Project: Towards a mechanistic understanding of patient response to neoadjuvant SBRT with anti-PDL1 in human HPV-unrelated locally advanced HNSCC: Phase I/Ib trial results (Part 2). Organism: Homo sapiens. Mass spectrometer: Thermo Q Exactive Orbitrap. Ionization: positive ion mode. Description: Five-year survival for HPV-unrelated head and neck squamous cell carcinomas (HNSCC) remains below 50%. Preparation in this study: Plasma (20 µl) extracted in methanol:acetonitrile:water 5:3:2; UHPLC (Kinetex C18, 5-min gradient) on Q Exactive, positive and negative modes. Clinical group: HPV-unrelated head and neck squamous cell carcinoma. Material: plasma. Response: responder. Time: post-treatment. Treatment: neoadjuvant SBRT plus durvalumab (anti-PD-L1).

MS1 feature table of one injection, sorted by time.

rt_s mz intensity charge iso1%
200 604.311 9.2e3 - -
200 182.985 9.0e3 - -
200 866.540 7.7e3 - -
200 122.924 6.8e3 - -
200 429.372 6.5e3 1 42
200 248.056 5.9e3 - -
200 72.044 5.8e3 - -
200 814.687 4.5e3 - -
200 76.039 4.4e3 - -
200 123.941 4.2e3 - -
200 868.542 4.2e3 - -
200 658.238 4.2e3 - -
200 184.073 3.6e3 - -
200 837.618 3.5e3 - -
200 119.089 3.3e3 - -
200 256.820 3.3e3 - -
200 138.102 3.3e3 - -
200 646.277 3.2e3 - -
200 177.077 2.8e3 - -
200 89.507 2.7e3 - -
200 254.247 2.5e3 - -
200 705.585 2.4e3 - -
200 126.066 2.2e3 - -
200 183.020 2.2e3 - -
200 213.142 1.8e3 - -
200 178.949 1.8e3 - -
200 185.988 1.7e3 - -
200 141.066 1.5e3 - -
200 254.190 1.5e3 - -
201 161.082 1.4e4 - -
201 124.050 1.1e4 - -
201 149.082 8.2e3 - -
201 120.055 7.8e3 - -
201 135.079 7.6e3 - -
201 175.098 7.6e3 - -
201 134.071 6.4e3 - -
201 216.923 5.4e3 - -
201 154.990 5.4e3 - -
201 165.077 4.7e3 - -
201 147.066 4.5e3 - -
201 160.074 4.4e3 - -
201 202.109 3.7e3 - -
201 218.103 3.3e3 - -
201 193.108 3.2e3 - -
201 188.093 2.8e3 - -
201 104.107 8.5e3 - -
201 112.896 3.2e3 - -
201 219.873 2.5e3 - -
201 133.033 2.3e3 - -
201 167.999 1.9e3 - -
202 148.087 6.6e3 - -
202 200.093 4.3e3 - -
202 180.096 2.2e3 - -
202 173.082 1.7e3 - -
203 366.373 1.6e4 1 27
203 544.325 3.9e3 - -
203 138.995 2.8e3 - -
203 274.216 2.3e3 - -
203 346.009 2.1e3 - -
203 643.250 1.5e3 - -
203 81.045 8.7e4 - -
203 99.055 3.0e4 - -
203 154.097 4.0e3 - -
203 152.047 2.8e3 - -
203 284.294 2.8e3 - -
203 110.522 2.4e3 - -
203 187.126 1.9e3 - -
203 133.063 1.5e3 - -
204 484.354 5.2e4 1 28
204 411.265 3.9e4 1 26
204 489.310 3.0e4 1 33
204 512.386 9.1e3 - -
204 835.663 2.3e3 - -
204 112.520 2.1e3 - -
204 120.102 2.9e3 - -
204 614.340 2.0e3 - -
205 310.310 2.9e4 1 23
205 171.943 5.2e3 - -
205 112.021 3.5e3 - -
205 158.986 2.0e3 - -
205 140.082 3.5e4 - -
205 99.055 3.0e4 - -
205 250.177 4.4e3 - -
205 148.987 4.0e3 - -
205 132.055 3.7e3 - -
205 144.932 3.3e3 - -
205 145.127 2.6e3 - -
205 145.031 2.5e3 - -
205 104.952 1.8e3 - -
205 133.960 1.6e3 - -
206 105.953 1.4e5 1 2
206 148.981 2.9e3 - -
206 290.074 2.4e3 - -
206 137.025 2.1e3 - -
206 526.431 2.0e3 - -
206 84.057 6.2e3 - -
206 195.123 2.6e3 - -
207 104.959 7.7e3 - -
207 184.112 2.1e3 - -
207 299.110 2.0e3 - -
207 110.071 1.0e4 - -
207 595.492 2.9e3 - -
207 798.540 2.1e3 - -
207 131.956 1.6e3 - -
208 81.045 8.3e4 1 6
208 99.055 3.5e4 - -
208 166.097 1.6e4 - -
208 98.071 1.6e4 - -
208 144.941 2.7e3 - -
208 144.933 2.5e3 - -
208 109.022 2.3e3 - -
208 182.017 2.2e3 - -
208 184.133 1.8e3 - -
208 103.955 3.5e5 - -
208 105.953 1.5e5 - -
208 638.336 8.6e4 1 36
208 113.071 8.3e4 1 5
208 724.258 5.1e4 1 41
208 140.082 5.0e4 - -
208 643.292 4.2e4 1 29
208 621.310 3.3e4 1 54
208 171.100 2.8e4 - -
208 100.063 2.5e4 - -
208 136.022 2.0e4 - -
208 71.060 1.3e4 - -
208 114.091 1.3e4 - -
208 125.071 1.2e4 - -
208 84.057 9.1e3 - -
208 659.265 7.3e3 - -
208 617.474 6.4e3 - -
208 333.334 4.6e3 - -
208 158.154 4.5e3 - -
208 76.039 4.5e3 - -
208 135.084 4.2e3 - -
208 468.419 4.1e3 - -
208 136.062 3.6e3 - -
208 814.624 3.2e3 - -
208 145.022 3.0e3 - -
208 145.024 2.8e3 - -
208 177.113 2.6e3 - -
208 226.159 2.6e3 - -
208 91.504 2.3e3 - -
208 612.519 2.2e3 - -
208 213.142 2.2e3 - -
208 214.253 2.1e3 - -
208 182.154 2.1e3 - -
208 177.045 2.1e3 - -
208 82.053 2.0e3 - -
208 227.015 2.0e3 - -
208 93.057 2.0e3 - -
208 90.055 1.9e3 - -
208 228.232 1.9e3 - -
208 138.091 1.8e3 - -
208 129.066 1.7e3 - -
208 212.164 1.7e3 - -
209 760.584 1.3e5 1 50
209 786.600 1.0e5 1 55
209 810.600 6.3e4 1 47
209 666.368 5.2e4 1 38
209 163.098 2.5e4 - -
209 758.569 2.2e4 1 37
209 780.552 1.7e4 1 44
209 785.588 1.4e4 - -
209 694.399 9.3e3 - -
209 789.616 9.0e3 - -
209 768.588 8.5e3 1 42
209 734.569 7.0e3 - -
209 772.584 6.2e3 - -
209 794.604 6.1e3 1 59
209 68.050 5.8e3 - -
209 550.628 5.7e3 - -
209 96.056 5.7e3 - -
209 117.066 5.3e3 - -
209 100.039 4.4e3 - -
209 360.362 4.2e3 - -
209 744.589 4.1e3 - -
209 139.074 4.0e3 - -
209 85.076 4.0e3 - -
209 719.628 3.5e3 - -
209 544.339 3.2e3 - -
209 431.351 3.1e3 - -
209 522.596 2.8e3 - -
209 214.180 2.7e3 - -
209 601.485 2.6e3 - -
209 107.070 2.1e3 - -
209 443.333 1.7e3 - -
209 453.334 1.6e3 - -
209 115.123 1.4e3 - -
209 368.425 5.6e3 - -
209 178.159 2.0e3 - -
209 261.130 1.8e3 - -
209 123.100 1.3e3 - -
210 369.351 2.8e4 - -
210 336.326 1.5e4 1 35
210 90.507 4.3e3 - -
210 254.247 2.5e3 - -
210 173.941 2.5e3 - -
210 296.295 2.4e3 - -
210 99.092 2.2e3 - -
210 132.102 1.7e3 - -
